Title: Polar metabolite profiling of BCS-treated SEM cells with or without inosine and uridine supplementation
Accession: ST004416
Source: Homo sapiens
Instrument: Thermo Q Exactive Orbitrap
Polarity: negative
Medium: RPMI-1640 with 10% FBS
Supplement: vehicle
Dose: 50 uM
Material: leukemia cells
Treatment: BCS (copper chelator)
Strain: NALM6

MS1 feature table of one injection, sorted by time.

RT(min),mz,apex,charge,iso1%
10.67,353.043,7.6e4,-,-
10.67,93.034,7.5e4,-,-
10.67,183.031,7.1e4,-,-
10.67,263.944,6.8e4,-,-
10.69,541.085,3.3e5,1,27
10.69,491.048,1.3e5,-,-
10.69,326.964,9.2e4,-,-
10.69,402.011,7.5e4,-,-
10.69,236.998,7.1e4,-,-
10.69,317.051,7.0e4,-,-
10.69,294.179,6.1e4,-,-
10.71,261.948,5.9e5,-,-
10.71,256.236,1.5e5,-,-
10.71,156.031,1.3e5,-,-
10.71,399.042,1.1e5,-,-
10.71,231.051,1.1e5,-,-
10.71,257.030,8.1e4,-,-
10.71,634.217,6.9e4,-,-
10.73,135.074,3.6e5,-,-
10.73,239.004,2.9e5,-,-
10.73,339.057,2.8e5,-,-
10.73,406.044,1.6e5,-,-
10.73,175.017,1.2e5,-,-
10.73,207.005,1.2e5,-,-
10.73,350.975,1.2e5,-,-
10.73,280.056,1.1e5,-,-
10.73,449.038,1.0e5,-,-
10.73,174.014,1.0e5,-,-
10.73,213.041,1.0e5,-,-
10.73,395.064,8.3e4,-,-
10.73,368.966,7.9e4,-,-
10.73,143.073,7.3e4,-,-
10.73,365.053,6.9e4,-,-
10.73,524.078,6.4e4,-,-
10.73,289.056,5.8e4,-,-
10.75,265.056,3.9e5,-,-
10.75,163.075,1.3e5,-,-
10.75,393.067,8.2e4,-,-
10.75,171.031,6.5e4,-,-
10.77,128.037,1.6e6,-,-
10.77,334.046,1.5e6,-,-
10.77,285.025,3.2e5,-,-
10.77,525.053,2.7e5,-,-
10.77,477.069,2.3e5,-,-
10.77,295.067,1.1e5,-,-
10.77,261.966,9.1e4,-,-
10.77,124.042,7.8e4,-,-
10.77,151.982,7.5e4,-,-
10.77,291.035,6.7e4,-,-
10.77,179.021,6.4e4,-,-
10.79,168.982,3.2e5,-,-
10.79,268.039,2.6e5,-,-
10.79,458.902,1.3e5,-,-
10.79,118.024,8.0e4,-,-
10.79,111.021,7.7e4,-,-
10.79,428.073,5.3e4,-,-
10.80,87.009,9.9e5,-,-
10.80,112.989,5.3e5,-,-
10.80,578.960,3.7e5,1,30
10.80,134.990,3.5e5,-,-
10.80,404.028,3.1e5,-,-
10.80,343.031,1.6e5,-,-
10.80,421.042,1.5e5,-,-
10.80,484.047,1.5e5,-,-
10.80,201.005,1.3e5,-,-
10.80,254.979,1.3e5,-,-
10.80,338.066,1.2e5,-,-
10.80,313.020,1.1e5,-,-
10.80,249.062,8.5e4,-,-
10.80,210.042,7.2e4,-,-
10.82,395.027,1.7e5,-,-
10.82,505.064,1.5e5,-,-
10.82,337.022,1.5e5,-,-
10.82,288.975,1.4e5,-,-
10.82,269.040,1.2e5,-,-
10.82,131.000,1.1e5,-,-
10.82,193.009,9.1e4,-,-
10.82,365.073,5.8e4,-,-
10.84,365.035,3.2e5,-,-
10.84,170.011,2.0e5,-,-
10.84,128.000,1.8e5,-,-
10.84,188.021,1.2e5,-,-
10.84,494.046,1.1e5,-,-
10.84,362.084,9.7e4,-,-
10.84,164.029,8.3e4,-,-
10.84,291.008,7.9e4,-,-
10.84,352.057,5.7e4,-,-
10.86,127.005,1.2e6,-,-
10.86,426.069,1.2e6,1,15
10.86,483.043,1.0e6,-,-
10.86,495.043,3.8e5,1,26
10.86,439.034,2.6e5,-,-
10.86,482.047,2.6e5,-,-
10.86,421.007,1.7e5,-,-
10.86,929.302,1.3e5,-,-
10.86,291.053,9.9e4,-,-
10.86,420.010,8.4e4,-,-
10.86,284.267,7.9e4,-,-
10.86,479.085,7.3e4,-,-
10.86,465.069,6.2e4,-,-
10.88,128.037,1.7e6,-,-
10.88,313.004,9.8e5,-,-
10.88,523.074,3.0e5,-,-
10.88,175.036,2.7e5,-,-
10.88,744.086,2.4e5,1,27
10.88,193.036,2.2e5,-,-
10.88,371.538,2.0e5,-,-
10.88,353.053,1.9e5,-,-
10.88,417.052,1.3e5,-,-
10.88,443.013,1.1e5,-,-
10.88,140.982,5.9e4,-,-
10.90,426.057,4.6e5,-,-
10.90,100.988,4.3e5,-,-
10.90,485.059,4.1e5,-,-
10.90,408.059,4.1e5,-,-
10.90,440.998,2.5e5,-,-
10.90,546.987,1.1e5,-,-
10.92,337.040,3.2e5,-,-
10.92,393.048,3.0e5,-,-
10.92,390.981,2.0e5,-,-
10.92,497.059,1.7e5,-,-
10.92,484.062,1.0e5,-,-
10.94,279.036,1.2e6,1,12
10.94,416.943,2.3e5,-,-
10.94,463.017,1.6e5,-,-
10.94,175.018,1.4e5,-,-
10.94,407.063,1.4e5,-,-
10.94,345.058,9.9e4,-,-
10.94,144.031,8.6e4,-,-
10.94,112.042,6.5e4,-,-
10.94,213.988,5.8e4,-,-
10.94,390.048,5.8e4,-,-
10.94,162.021,5.3e4,-,-
10.96,233.011,1.5e6,1,8
10.96,96.960,1.0e6,-,-
10.96,409.099,7.0e5,1,17
10.96,110.026,6.7e5,-,-
10.96,75.009,5.4e5,-,-
10.96,338.966,4.5e5,-,-
10.96,323.006,2.5e5,-,-
10.96,260.009,2.1e5,-,-
10.96,160.031,1.8e5,-,-
10.96,340.982,1.5e5,-,-
10.96,441.050,1.3e5,-,-
10.96,134.019,9.9e4,-,-
10.96,171.104,7.7e4,-,-
10.96,309.992,7.3e4,-,-
10.96,440.037,6.6e4,-,-
10.98,306.015,1.7e6,-,-
10.98,161.027,7.1e5,-,-
10.98,261.006,5.8e5,-,-
10.98,365.017,5.0e5,1,16
10.98,312.007,3.0e5,-,-
10.98,235.027,1.9e5,-,-
10.98,321.008,1.5e5,-,-
10.98,364.021,1.4e5,-,-
10.98,277.019,9.3e4,-,-
10.98,283.067,9.2e4,-,-
10.98,454.091,9.0e4,-,-
10.98,318.992,7.5e4,-,-
10.98,322.010,7.5e4,-,-
10.98,238.008,7.2e4,-,-
10.98,292.067,6.6e4,-,-
10.98,125.037,6.1e4,-,-
11.00,322.971,4.1e5,-,-
11.00,232.015,3.3e5,-,-
11.00,290.948,2.5e5,-,-
11.00,247.007,2.0e5,-,-
11.00,400.984,1.9e5,-,-
11.00,262.025,9.2e4,-,-
11.00,377.017,8.6e4,-,-
11.00,244.015,7.9e4,-,-
11.00,483.079,7.4e4,-,-
11.02,265.020,5.4e5,1,15
11.02,263.021,5.1e5,-,-
11.02,320.991,2.8e5,-,-
11.02,245.011,2.5e5,-,-
11.02,300.914,2.1e5,-,-
11.02,418.959,1.9e5,-,-
11.02,202.942,1.4e5,-,-
11.02,617.955,1.3e5,-,-
11.02,290.004,1.0e5,-,-
11.02,318.979,9.3e4,-,-
11.02,82.030,8.9e4,-,-
11.02,325.022,8.9e4,-,-
11.02,130.016,8.6e4,-,-
11.02,314.006,8.6e4,-,-
11.02,398.968,7.9e4,-,-
11.02,234.903,7.9e4,-,-
11.02,296.026,7.0e4,-,-
11.02,227.022,6.5e4,-,-
11.02,174.964,5.2e4,-,-
11.04,128.969,5.7e5,-,-
11.04,588.075,5.1e5,1,21
11.04,110.971,5.0e5,-,-
11.04,204.980,4.6e5,-,-
11.04,299.917,3.1e5,1,28
11.04,201.053,3.0e5,-,-
11.04,245.030,3.0e5,-,-
11.04,222.944,2.0e5,-,-
11.04,154.948,1.7e5,-,-
11.04,505.083,1.6e5,-,-
11.04,157.015,1.4e5,-,-
11.04,263.004,1.4e5,-,-
11.04,155.036,1.3e5,-,-
11.04,467.085,1.2e5,-,-
11.04,114.986,1.0e5,-,-
11.04,173.027,9.7e4,-,-
11.04,400.949,8.3e4,-,-
11.04,312.943,7.4e4,-,-
11.04,553.011,6.8e4,-,-
11.06,210.973,1.0e6,-,-
11.06,301.020,8.1e5,1,12
11.06,132.996,5.5e5,-,-
11.06,76.970,4.1e5,-,-
11.06,611.147,4.1e5,1,22
11.06,221.939,3.9e5,-,-
11.06,222.937,3.5e5,-,-
11.06,281.015,3.5e5,-,-
11.06,200.966,3.2e5,-,-
11.06,270.939,3.1e5,-,-
11.06,215.057,2.9e5,-,-
11.06,376.894,2.8e5,-,-
11.06,186.966,2.1e5,-,-
11.06,510.956,1.7e5,-,-
11.06,617.154,1.7e5,-,-
11.06,226.933,1.6e5,-,-
11.06,200.954,1.5e5,-,-
11.06,132.000,1.2e5,-,-
11.06,149.956,1.1e5,-,-
11.06,230.996,1.0e5,-,-
11.06,251.077,1.0e5,-,-
11.06,538.086,9.2e4,-,-
11.06,289.949,8.7e4,-,-
11.06,293.534,8.2e4,-,-
11.06,495.079,8.0e4,-,-
11.06,437.038,8.0e4,-,-
11.06,88.040,7.2e4,-,-
11.06,163.917,7.0e4,-,-
11.06,257.030,5.6e4,-,-
11.08,273.006,1.2e6,1,9
11.08,201.041,3.5e5,-,-
11.08,272.009,3.2e5,-,-
11.08,391.051,2.3e5,-,-
11.08,287.953,1.8e5,-,-
11.08,282.957,1.4e5,-,-
11.08,384.989,1.0e5,-,-
11.08,269.943,9.6e4,-,-
11.08,365.073,6.3e4,-,-
11.10,289.001,1.2e6,-,-
11.10,88.992,3.4e5,-,-
11.10,288.004,3.0e5,-,-
11.10,221.944,3.0e5,-,-
11.10,209.977,3.0e5,-,-
11.10,364.052,2.8e5,-,-
11.10,336.057,2.7e5,-,-
11.10,291.016,2.2e5,-,-
11.10,88.992,1.8e5,-,-
11.10,305.069,1.6e5,-,-
11.10,302.980,1.0e5,-,-
11.10,150.953,9.6e4,-,-
11.10,201.022,9.5e4,-,-
11.10,139.005,9.5e4,-,-
11.10,425.094,9.4e4,-,-
11.10,328.980,9.3e4,-,-
11.10,189.022,8.5e4,-,-
11.10,319.995,8.5e4,-,-
11.10,304.012,8.0e4,-,-
11.10,366.927,7.7e4,-,-
11.10,368.994,7.3e4,-,-
11.10,152.997,6.5e4,-,-
11.10,667.066,6.2e4,-,-
11.10,154.013,4.5e4,-,-
11.12,288.950,7.2e5,-,-
11.12,166.976,2.7e5,-,-
11.12,89.011,2.4e5,-,-
11.12,175.018,1.3e5,-,-
11.12,88.983,1.2e5,-,-
11.12,278.015,1.2e5,-,-
11.12,246.062,1.1e5,-,-
11.12,162.919,7.3e4,-,-
11.12,175.087,6.3e4,-,-
11.14,439.053,8.7e5,1,13
11.14,203.021,3.6e5,-,-
11.14,225.538,2.2e5,-,-
11.14,228.052,7.1e4,-,-
11.16,408.047,1.2e6,-,-
11.16,452.082,5.4e5,-,-
11.16,438.057,2.1e5,-,-
11.16,320.063,9.0e4,-,-
11.16,250.973,6.5e4,-,-
11.16,762.099,6.5e4,-,-
11.18,351.038,5.8e5,-,-
11.18,335.007,3.5e5,-,-
11.18,439.018,2.8e5,-,-
11.18,396.970,2.1e5,-,-
11.18,349.022,2.0e5,-,-
11.18,175.032,1.2e5,-,-
11.18,139.024,1.1e5,-,-
11.18,306.978,1.1e5,-,-
11.18,185.113,9.3e4,-,-
11.18,438.021,7.1e4,-,-
11.18,139.016,5.7e4,-,-
11.20,673.158,3.6e5,-,-
11.20,272.918,2.1e5,-,-
11.20,194.942,2.1e5,-,-
11.20,143.036,7.1e4,-,-
11.20,264.942,7.1e4,-,-
11.20,419.014,6.0e4,-,-
11.22,411.047,2.3e5,-,-
11.22,235.010,1.8e5,-,-
11.22,208.938,1.6e5,-,-
11.22,441.033,1.3e5,-,-
11.22,247.057,9.1e4,-,-
11.22,314.983,8.7e4,-,-
11.24,306.998,2.2e5,-,-
11.24,261.073,2.0e5,-,-
11.24,97.959,1.4e5,-,-
11.24,218.906,1.2e5,-,-
11.24,380.543,1.1e5,-,-
11.24,434.024,8.7e4,-,-
11.24,171.140,7.9e4,-,-
11.26,217.036,5.4e5,-,-
11.26,118.943,4.9e5,-,-
11.26,72.993,1.7e5,-,-
11.26,275.018,1.7e5,-,-
11.26,197.978,1.6e5,-,-
11.26,195.928,1.6e5,-,-
11.26,368.966,1.0e5,-,-
11.26,377.017,8.9e4,-,-
11.26,414.012,7.5e4,-,-
11.26,296.973,7.4e4,-,-
11.26,322.078,6.3e4,-,-
11.26,157.088,5.4e4,-,-
11.28,138.972,1.7e6,-,-
11.28,98.956,6.7e5,-,-
11.28,293.051,4.7e5,1,15
11.28,408.031,3.1e5,-,-
11.28,391.019,2.4e5,-,-
11.28,336.859,2.2e5,-,-
11.28,196.932,1.4e5,-,-
11.28,336.074,1.3e5,-,-
11.28,674.160,1.2e5,-,-
11.28,231.051,9.9e4,-,-
11.28,232.884,9.8e4,-,-
11.28,312.172,9.1e4,-,-
11.28,229.047,7.6e4,-,-
11.28,528.992,6.9e4,-,-
11.28,197.912,6.1e4,-,-
11.28,143.073,5.9e4,-,-
11.28,431.027,5.2e4,-,-
11.30,186.005,1.2e6,-,-
11.30,216.910,1.1e6,-,-
11.30,272.041,9.0e5,1,12
11.30,302.966,8.0e5,-,-
11.30,196.924,7.3e5,-,-
11.30,174.938,3.8e5,-,-
11.30,272.992,3.2e5,-,-
11.30,314.877,9.7e4,-,-
11.30,140.968,8.9e4,-,-
11.30,252.915,8.7e4,-,-
11.30,79.957,7.2e4,-,-
11.30,124.042,7.0e4,-,-
11.30,96.985,6.9e4,-,-
11.30,136.941,5.9e4,-,-
11.30,456.808,5.8e4,-,-
11.30,440.086,5.7e4,-,-
11.30,261.966,5.1e4,-,-
11.31,127.005,1.2e6,-,-
11.31,99.009,8.0e5,-,-
11.31,176.918,1.6e5,-,-
11.31,405.012,1.1e5,-,-
11.31,212.998,9.2e4,-,-
11.31,379.006,8.5e4,-,-
11.31,124.005,8.2e4,-,-
11.31,200.057,7.2e4,-,-
11.31,146.019,6.5e4,-,-
11.31,111.029,5.3e4,-,-
11.33,492.932,1.5e6,1,16
11.33,87.009,7.0e5,-,-
11.33,288.987,4.7e5,-,-
11.33,362.084,2.7e5,-,-
11.33,231.015,2.0e5,-,-
11.33,320.977,1.9e5,-,-
11.33,170.995,1.4e5,-,-
11.33,460.051,8.7e4,-,-
11.33,198.061,8.2e4,-,-
11.33,121.042,7.3e4,-,-
11.33,223.010,7.0e4,-,-
11.33,336.327,6.6e4,-,-
11.33,135.988,6.5e4,-,-
11.33,285.987,6.1e4,-,-
11.33,929.303,5.7e4,-,-
11.33,123.903,5.5e4,-,-
11.33,340.204,5.5e4,-,-
11.33,130.016,5.5e4,-,-
11.35,142.016,5.0e5,-,-
11.35,191.011,1.1e5,-,-
11.35,512.094,8.7e4,-,-
11.35,313.982,8.0e4,-,-
